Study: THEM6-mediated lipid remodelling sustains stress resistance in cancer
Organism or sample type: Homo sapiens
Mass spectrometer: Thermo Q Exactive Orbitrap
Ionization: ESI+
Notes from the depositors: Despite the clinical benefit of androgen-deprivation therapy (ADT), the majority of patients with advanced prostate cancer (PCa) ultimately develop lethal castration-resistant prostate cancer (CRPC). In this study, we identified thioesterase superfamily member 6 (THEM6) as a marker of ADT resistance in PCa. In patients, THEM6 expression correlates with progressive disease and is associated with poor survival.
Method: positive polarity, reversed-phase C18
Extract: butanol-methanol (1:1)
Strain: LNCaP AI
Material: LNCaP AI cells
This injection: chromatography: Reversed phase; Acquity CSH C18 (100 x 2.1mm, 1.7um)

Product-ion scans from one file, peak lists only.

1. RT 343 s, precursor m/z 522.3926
mass = 80.8876 84.9151 143.0822 179.0059 347.8064 350.3760 368.3882 407.1534 463.7243 499.4313 504.3790 522.3898
relative abundance = 0.102 0.103 0.116 0.115 0.119 1.000 0.580 0.135 0.122 0.127 0.482 0.752

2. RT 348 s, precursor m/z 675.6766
mass = 97.1017 129.0211 183.9653 184.0735 205.1418 257.8957 303.3053 321.3156 338.3412 343.3341 370.7522 440.4096 482.3757 547.5485
relative abundance = 0.052 0.052 0.045 0.761 0.051 0.049 0.056 0.265 1.000 0.055 0.049 0.059 0.048 0.054

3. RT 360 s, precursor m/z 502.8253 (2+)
mass = 74.0581 88.1121 125.9336 164.9300 266.8788 284.8891 306.8707 368.8265 382.8664 386.8373 404.8475
relative abundance = 0.034 0.165 0.039 0.308 0.185 0.547 0.067 0.223 0.042 1.000 0.836

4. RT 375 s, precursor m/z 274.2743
mass = 71.9483 91.3750 274.2741
relative abundance = 0.008 0.023 1.000

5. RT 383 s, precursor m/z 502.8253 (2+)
mass = 88.1123 164.9298 226.0295 266.8803 284.8889 306.8704 368.8256 386.8374 404.8481
relative abundance = 0.126 0.255 0.031 0.134 0.505 0.108 0.295 1.000 0.753

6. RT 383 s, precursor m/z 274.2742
mass = 245.2719 256.2623 274.2741
relative abundance = 0.008 0.016 1.000

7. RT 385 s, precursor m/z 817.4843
mass = 59.0495 100.8959 182.2321 182.9259 514.4576 568.9615 638.4517 697.5253 698.5085 781.0083
relative abundance = 0.090 0.097 0.102 0.112 0.630 0.111 1.000 0.852 0.134 0.123

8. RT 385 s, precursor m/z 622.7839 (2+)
mass = 88.1122 91.3748 94.8063 150.4089 176.2799 207.6102 284.8877 299.4611 370.5479 386.8376 404.8474 408.8178 426.8308 488.7870 506.7983 522.4371 524.8055 539.3499 609.1011 743.7253
relative abundance = 0.086 0.213 0.052 0.055 0.057 0.061 0.070 0.064 0.067 0.368 0.346 0.287 1.000 0.512 0.605 0.067 0.326 0.066 0.062 0.066

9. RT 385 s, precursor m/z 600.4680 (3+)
mass = 132.5607 133.0857 151.4234 177.1123 177.3081 207.9234 327.3865 386.8393 404.6758 404.8480 415.2550 429.4681 532.0100 548.6124 1254.5627 1654.9438
relative abundance = 0.037 0.231 0.037 0.129 0.039 0.046 0.057 0.282 0.062 1.000 0.355 0.066 0.058 0.061 0.070 0.088

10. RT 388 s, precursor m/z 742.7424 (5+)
mass = 324.3384 464.2341 528.7805 546.7902 626.7570 644.7723 1006.4332 1126.7583 1221.4844 2118.4612 2568.3123 3071.2410 3168.6929
relative abundance = 0.070 0.067 0.541 1.000 0.263 0.144 0.085 0.086 0.082 0.094 0.098 0.116 0.115

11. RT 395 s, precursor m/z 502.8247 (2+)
mass = 69.9483 73.9136 78.0871 81.9145 88.1124 90.3846 91.3671 107.8980 110.1805 164.9307 172.9912 179.2247 266.8782 284.8887 305.6430 306.8703 368.8263 385.4297 386.8369 404.8484 544.6854 613.0576
relative abundance = 0.037 0.036 0.035 0.036 0.345 0.040 0.055 0.045 0.048 0.219 0.037 0.045 0.188 0.688 0.045 0.084 0.247 0.049 1.000 0.829 0.044 0.049

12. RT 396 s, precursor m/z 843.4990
mass = 86.0965 151.8719 540.4722 664.4677 723.5445 803.2961
relative abundance = 0.118 0.104 0.533 1.000 0.752 0.116
